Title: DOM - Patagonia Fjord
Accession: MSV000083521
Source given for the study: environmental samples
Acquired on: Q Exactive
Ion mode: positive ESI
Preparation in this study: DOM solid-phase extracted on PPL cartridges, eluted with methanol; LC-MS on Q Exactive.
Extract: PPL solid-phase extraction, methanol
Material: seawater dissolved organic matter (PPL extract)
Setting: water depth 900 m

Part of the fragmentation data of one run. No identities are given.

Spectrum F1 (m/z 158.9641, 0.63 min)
117.991,100
136.001,61
99.980,17
76.928,7
90.977,6
141.006,5
128.951,2
80.948,1
76.964,1
113.060,1
82.945,1

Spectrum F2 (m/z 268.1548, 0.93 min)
268.155,100
136.062,61
250.110,3
124.039,2
208.097,2
250.145,2
224.128,2
250.073,2
209.092,2
204.066,2
222.113,1
204.102,1
245.000,1
109.064,1
232.098,1
227.088,1
86.096,1
125.023,1

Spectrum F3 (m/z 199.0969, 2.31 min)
95.049,100
139.075,86
199.095,69
123.044,56
135.080,55
93.070,48
99.044,42
153.091,40
163.075,39
181.086,38
109.065,33
121.065,29
99.081,28
111.080,23
197.077,20
107.086,16
127.075,15
97.065,14

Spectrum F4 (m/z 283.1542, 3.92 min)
283.151,100
265.143,22
99.044,22
225.112,13
247.133,13
205.122,10
189.091,9
95.049,8
165.091,7
123.080,7
109.065,7
125.096,7
207.102,6
161.096,6
229.122,6
147.080,5
125.060,5
183.102,5

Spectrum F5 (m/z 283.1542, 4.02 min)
125.096,100
283.151,85
99.044,49
95.049,48
265.143,37
247.133,23
109.065,23
153.091,23
205.122,15
207.101,15
225.111,14
139.075,14
123.080,13
165.091,13
189.091,12
161.096,12
223.133,12
111.080,11

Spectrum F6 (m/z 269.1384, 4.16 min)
269.136,100
109.065,32
123.080,25
233.117,24
187.096,24
169.086,23
173.096,23
99.044,21
251.128,20
191.107,19
211.096,17
141.091,16
149.096,12
163.112,12
209.117,12
125.096,10
151.075,10
95.086,9

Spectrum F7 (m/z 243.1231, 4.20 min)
243.121,100
123.080,64
167.070,61
99.044,45
97.065,33
109.065,28
179.107,28
207.138,26
165.091,19
121.065,18
137.096,18
185.081,17
207.102,16
119.086,16
95.086,15
183.102,14
121.101,14
125.096,14

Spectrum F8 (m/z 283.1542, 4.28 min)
283.152,100
133.101,92
93.070,91
99.044,75
151.112,69
265.143,57
247.133,51
95.049,47
109.065,45
123.080,38
205.122,36
107.086,31
125.096,30
169.122,28
85.065,27
165.091,27
207.101,27
189.091,25

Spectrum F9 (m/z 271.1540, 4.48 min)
271.152,100
193.122,60
135.080,44
235.133,43
217.122,32
175.112,31
253.143,31
99.044,25
165.127,24
195.101,24
159.080,24
153.091,20
213.112,18
177.091,17
147.117,17
189.127,16
149.096,16
141.091,16

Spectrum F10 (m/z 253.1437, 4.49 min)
253.142,100
195.102,84
235.133,82
125.096,76
99.044,75
175.112,73
135.080,65
217.122,61
109.065,56
149.096,53
125.060,53
193.122,52
177.091,51
209.117,48
189.127,46
123.080,45
95.049,42
133.101,41

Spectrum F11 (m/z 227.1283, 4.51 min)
123.080,100
227.126,71
121.101,58
109.065,43
151.075,36
149.096,35
167.107,32
209.117,32
163.112,31
191.107,31
99.044,27
107.086,23
97.065,21
169.086,21
127.075,18
145.101,16
111.080,14
95.049,14

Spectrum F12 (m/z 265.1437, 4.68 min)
265.142,100
99.044,34
121.101,21
85.065,21
93.070,17
205.122,16
247.132,16
101.060,16
187.112,11
189.091,11
87.044,10
109.065,9
207.102,9
123.080,9
181.086,8
165.091,8
161.096,7
229.122,7

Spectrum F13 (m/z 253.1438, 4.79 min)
217.122,100
109.065,76
253.142,63
235.133,63
95.049,55
175.112,55
123.080,45
99.044,41
189.127,36
157.101,32
153.091,31
135.080,30
127.075,29
207.138,26
81.070,26
121.065,25
199.112,25
159.080,24

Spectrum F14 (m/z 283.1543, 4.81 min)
265.143,100
99.044,89
283.152,51
247.133,50
205.122,39
109.065,36
95.049,35
183.102,28
123.080,28
165.091,26
223.133,24
93.070,23
187.112,23
207.102,21
121.101,21
101.060,19
229.122,18
125.060,18

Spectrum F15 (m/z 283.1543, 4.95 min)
265.143,100
99.044,75
283.151,75
223.133,68
205.122,59
247.133,56
109.065,51
123.080,43
207.101,36
165.091,33
95.049,32
149.096,30
187.112,30
93.070,29
137.096,29
179.107,28
135.080,27
159.117,27

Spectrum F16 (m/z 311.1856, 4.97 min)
311.182,100
165.091,57
109.065,49
99.044,46
275.164,44
123.080,37
153.091,36
151.075,30
217.122,29
135.080,28
175.112,24
193.122,23
95.086,23
293.174,21
95.049,20
211.133,20
93.070,19
107.086,18

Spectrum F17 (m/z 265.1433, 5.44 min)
265.142,100
247.133,22
99.044,22
205.122,21
109.065,17
123.080,16
189.091,16
187.112,14
93.070,14
159.117,14
233.115,13
207.101,12
85.065,12
229.123,12
161.096,12
165.091,11
137.060,11
95.049,10

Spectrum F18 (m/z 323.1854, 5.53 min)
323.183,100
111.080,27
287.164,21
305.174,19
123.080,16
99.044,16
95.086,15
305.138,15
109.065,14
95.049,14
263.126,14
135.080,14
119.085,13
149.096,12
107.086,12
93.070,12
139.075,11
159.117,11

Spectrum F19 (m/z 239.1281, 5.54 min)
97.065,100
123.080,95
123.044,90
181.085,75
239.126,52
109.101,35
85.029,31
163.075,26
111.080,24
153.091,20
221.117,19
161.096,18
137.096,17
179.107,17
95.049,16
203.107,16
99.044,16
95.086,14

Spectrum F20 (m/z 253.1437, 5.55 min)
153.091,100
135.080,90
175.112,89
235.133,84
253.142,77
171.102,70
177.091,69
195.101,67
125.060,64
217.122,55
93.070,47
157.101,43
109.065,41
107.086,41
99.044,40
133.101,39
119.086,37
95.086,32

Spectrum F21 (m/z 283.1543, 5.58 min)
265.144,100
99.044,92
109.065,84
283.151,81
205.122,70
123.080,65
247.133,64
141.091,53
139.075,52
207.102,48
95.049,45
97.065,45
111.080,40
125.060,36
187.112,36
127.075,36
113.060,35
219.138,33

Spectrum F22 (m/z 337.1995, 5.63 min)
337.199,100
319.189,5
99.044,4
109.065,4
319.154,4
305.136,3
301.180,3
123.080,3
153.091,2
95.049,2
301.143,2
135.080,2
107.086,2
85.065,2
149.096,2
145.101,2
249.110,2
277.105,2

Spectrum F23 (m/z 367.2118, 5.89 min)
367.209,100
99.044,67
165.091,60
125.096,53
331.191,52
123.080,52
349.201,44
109.065,44
183.102,40
149.096,28
95.049,26
93.070,26
107.086,26
153.091,26
135.080,26
85.065,23
119.086,22
189.127,21

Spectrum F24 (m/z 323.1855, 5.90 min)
323.184,100
111.080,19
123.080,18
305.175,18
109.065,17
99.044,16
287.164,16
305.138,15
135.080,13
125.096,12
119.086,11
95.049,11
95.086,11
177.091,10
139.075,10
165.091,10
107.086,10
149.096,10

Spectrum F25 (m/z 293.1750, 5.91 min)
293.173,100
135.080,39
123.080,38
99.044,35
175.112,32
85.065,29
127.075,29
109.065,28
165.091,27
275.164,26
125.096,23
217.122,22
93.070,22
235.133,22
133.101,22
107.086,21
193.122,20
151.075,20

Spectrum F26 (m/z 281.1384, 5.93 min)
281.136,100
123.080,46
263.128,42
99.044,36
235.133,34
203.107,33
175.112,31
109.065,31
205.122,28
245.117,22
221.117,22
183.102,21
133.101,21
217.123,21
107.086,21
165.091,20
153.091,20
263.164,19

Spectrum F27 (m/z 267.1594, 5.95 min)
249.148,100
209.117,100
231.138,77
99.044,76
267.158,74
189.127,69
191.107,68
113.060,63
123.080,61
235.094,53
145.101,50
109.065,47
171.117,45
207.138,45
119.086,44
121.101,43
203.143,40
135.080,38

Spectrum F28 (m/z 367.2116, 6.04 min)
367.209,100
99.044,87
183.102,48
109.065,46
135.080,45
153.091,42
165.091,41
331.190,40
123.080,38
349.201,35
193.122,34
85.065,32
95.049,31
149.096,30
207.102,30
175.112,30
93.070,29
107.085,28

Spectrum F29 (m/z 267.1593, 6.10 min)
99.044,100
249.149,85
209.117,83
191.107,71
189.127,71
231.138,71
119.086,59
267.157,59
123.080,58
171.117,57
109.065,52
93.070,48
105.070,48
145.101,47
121.101,47
101.060,43
121.065,43
151.075,40

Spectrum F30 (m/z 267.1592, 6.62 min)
267.158,100
123.080,84
99.044,80
249.149,79
135.080,76
189.127,70
231.138,65
109.065,65
167.107,63
85.065,56
107.086,52
209.117,52
149.096,51
191.107,50
93.070,47
119.086,45
145.101,40
95.086,39

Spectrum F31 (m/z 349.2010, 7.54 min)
349.199,100
99.044,16
331.190,15
289.141,14
313.180,11
123.080,11
109.065,10
149.096,10
133.101,8
107.085,8
93.070,8
95.085,7
95.049,7
135.080,7
165.091,7
85.065,6
121.065,6
121.101,6

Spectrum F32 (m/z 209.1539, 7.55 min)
121.101,100
191.143,98
149.133,91
107.086,86
151.148,69
149.096,67
95.086,67
135.117,66
133.101,60
173.133,55
93.070,55
209.152,54
109.065,52
109.101,48
163.112,46
81.070,42
135.080,40
123.080,39

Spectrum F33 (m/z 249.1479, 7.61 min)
249.147,100
189.128,12
231.138,12
145.101,9
173.096,9
171.117,8
191.107,8
119.086,7
203.143,7
123.081,7
109.065,6
133.101,6
99.044,6
131.086,6
93.070,6
105.070,6
213.128,5
147.117,5

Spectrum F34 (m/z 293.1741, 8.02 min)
293.172,100
123.080,38
275.164,20
147.117,19
149.096,19
107.086,18
109.065,17
99.044,16
101.060,16
165.091,14
175.112,14
183.102,14
159.117,14
119.086,13
133.101,13
93.070,13
95.086,13
135.080,12

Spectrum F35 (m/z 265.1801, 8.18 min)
265.178,100
205.159,52
247.169,49
133.101,48
173.132,48
123.080,35
145.101,32
247.133,31
107.086,31
119.085,31
121.101,31
149.096,31
147.117,30
131.086,29
175.112,29
233.154,28
159.117,28
205.122,28

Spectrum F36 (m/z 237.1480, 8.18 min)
179.107,100
123.080,67
237.147,53
99.044,51
137.096,19
121.101,17
159.117,17
109.065,16
109.101,14
119.086,14
177.127,12
219.138,12
95.085,11
161.132,10
107.085,10
161.096,9
133.101,9
201.163,9

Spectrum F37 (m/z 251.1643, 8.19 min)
99.044,100
175.112,81
251.162,73
123.080,72
233.154,60
173.132,51
133.101,46
147.117,43
191.143,42
215.143,41
209.096,36
121.101,36
157.101,33
151.112,29
209.153,28
107.086,28
205.159,26
193.122,26

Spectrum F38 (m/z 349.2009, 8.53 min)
349.199,100
99.044,18
331.190,17
291.159,14
205.122,12
163.112,11
123.080,11
109.065,10
145.101,10
101.060,9
135.080,9
149.096,8
107.086,8
183.102,8
95.049,7
119.085,7
93.070,7
85.065,7

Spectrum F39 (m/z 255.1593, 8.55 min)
255.157,100
195.138,38
111.044,31
123.080,23
121.101,22
109.101,22
137.096,21
95.086,19
237.185,15
107.086,15
111.117,13
99.044,13
159.117,12
179.107,12
219.175,11
97.065,11
139.075,10
125.096,10

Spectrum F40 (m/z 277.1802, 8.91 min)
277.178,100
137.060,53
123.080,16
159.117,12
81.070,10
109.065,10
107.086,10
259.169,10
161.096,9
111.044,9
119.086,9
179.107,8
121.101,8
95.086,8
175.112,8
93.070,7
133.101,7
231.175,7

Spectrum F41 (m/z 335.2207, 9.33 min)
335.220,100
123.080,10
145.101,6
85.065,6
107.086,6
317.211,6
119.086,5
125.096,5
299.201,5
95.086,5
99.044,5
257.190,5
133.101,5
109.065,5
271.206,5
93.070,5
147.117,5
247.167,4

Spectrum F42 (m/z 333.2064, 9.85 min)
333.204,100
249.164,36
135.080,31
269.190,29
241.195,27
315.196,17
287.200,17
195.117,16
107.086,13
209.133,11
97.065,11
95.086,10
109.101,10
251.178,10
151.112,10
219.138,10
297.185,10
133.101,10

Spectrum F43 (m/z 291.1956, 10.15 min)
291.198,100
249.185,54
95.086,17
121.101,16
119.086,15
273.185,15
109.101,15
107.086,14
89.060,14
81.070,14
109.065,13
131.086,13
135.081,13
93.070,12
123.081,12
137.096,12
145.101,10
159.117,10

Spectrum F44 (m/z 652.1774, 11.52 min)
418.996,100
415.037,74
344.977,51
91.057,46
489.056,38
145.032,34
167.056,20
400.985,20
285.010,12
431.069,11
149.045,10
353.036,9
325.043,8
223.064,8
505.087,8
299.062,8
225.043,7
433.048,6

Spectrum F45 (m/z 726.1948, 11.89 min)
418.995,100
359.028,77
91.057,63
167.055,49
299.062,44
489.056,35
427.054,32
145.031,28
285.009,28
357.050,25
149.045,25
225.043,23
223.064,21
400.984,19
355.069,17
475.003,15
563.075,11
344.977,10

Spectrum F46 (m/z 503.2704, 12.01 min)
423.344,100
503.271,97
314.278,7
313.274,4
197.113,3
299.060,2
277.040,2
167.055,1
123.116,1
468.377,1
109.100,1
213.109,1

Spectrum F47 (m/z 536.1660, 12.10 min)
299.062,100
167.055,27
344.976,15
149.045,14
415.037,13
281.051,11
91.057,11
359.029,9
239.095,7
283.030,5
225.043,5
223.064,4
503.107,4
221.084,3
297.083,1
269.248,1

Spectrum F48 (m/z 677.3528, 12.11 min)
677.352,100
557.402,13
151.035,1
109.102,1
150.101,1

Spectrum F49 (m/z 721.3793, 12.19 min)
721.377,100
601.426,12
178.129,2
163.075,1
480.953,1

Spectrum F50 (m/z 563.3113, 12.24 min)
481.386,100
563.310,76
255.157,13
89.060,5
483.392,5
427.209,4
466.382,4
337.082,3
133.086,3
97.026,3
271.152,3
213.110,2
197.115,2
177.112,2
111.080,1

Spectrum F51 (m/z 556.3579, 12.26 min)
117.091,100
251.185,87
175.133,23
99.081,5
135.102,5
83.086,4
193.143,4
233.174,3
313.273,3
97.101,3
447.348,3
95.086,3
85.101,3
107.085,3
111.117,2
111.081,2
89.060,2
101.096,2

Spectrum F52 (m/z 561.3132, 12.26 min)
481.386,100
561.312,74
255.157,12
271.151,2
97.026,2
335.083,2
213.110,2
197.115,1

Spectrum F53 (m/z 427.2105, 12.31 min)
427.210,100
386.182,82
142.939,15
385.179,10
324.325,6
347.251,2
123.041,2
209.078,1
89.060,1
97.064,1
123.080,1
237.111,1
284.344,1
109.101,1
89.042,1
85.971,1
378.689,1

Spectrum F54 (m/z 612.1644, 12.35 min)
299.062,100
355.070,32
223.064,23
225.043,22
532.390,19
297.083,16
281.051,11
221.118,9
321.206,9
285.008,9
91.057,7
283.030,6
265.180,6
85.028,6
227.023,4
95.086,4
89.060,4
109.101,3

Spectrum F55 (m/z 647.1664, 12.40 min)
647.167,100
358.069,10
357.070,6
91.057,5
287.009,4
359.066,4
239.076,4
238.081,4
240.080,4
237.079,4
91.870,3
361.025,3
301.061,3
288.009,3
302.061,3
303.054,2
300.063,2
286.010,2

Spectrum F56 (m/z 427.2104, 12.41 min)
386.182,100
427.210,98
142.939,12
385.178,10
324.325,8
151.096,2
347.254,2
97.065,2
123.042,1
95.085,1
89.060,1
259.797,1
253.094,1

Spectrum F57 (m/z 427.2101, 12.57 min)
427.210,100
386.182,87
142.938,12
385.179,11
324.326,6
123.041,3
347.255,2
97.064,1
237.110,1
151.097,1
223.097,1
267.125,1
85.975,1
193.084,1
147.172,1

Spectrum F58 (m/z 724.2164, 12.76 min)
425.075,100
217.071,63
647.132,46
351.057,40
161.063,33
143.053,10
499.094,8
91.057,6
393.104,6
291.090,6
299.061,6
295.049,4
285.009,4
467.121,4
355.071,3
225.043,3
167.055,3
665.142,3

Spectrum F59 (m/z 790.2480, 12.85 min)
237.079,100
299.062,98
355.071,91
359.029,75
91.057,73
285.010,70
429.089,28
167.056,26
371.101,26
225.043,23
239.095,14
223.064,14
149.045,13
373.081,12
281.052,10
303.021,9
344.976,7
503.106,7

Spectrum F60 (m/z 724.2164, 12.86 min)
217.071,100
425.075,66
647.132,41
161.063,23
351.057,18
689.178,12
499.094,10
291.090,10
143.052,8
299.062,3
91.057,3
467.015,3
167.055,2
467.120,1
149.045,1
285.009,1

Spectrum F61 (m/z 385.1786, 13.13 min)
385.179,100
90.977,19
232.928,9
324.327,8
292.839,5
99.044,4
123.042,4
268.264,3
367.869,3
320.833,3
109.046,3
138.095,2
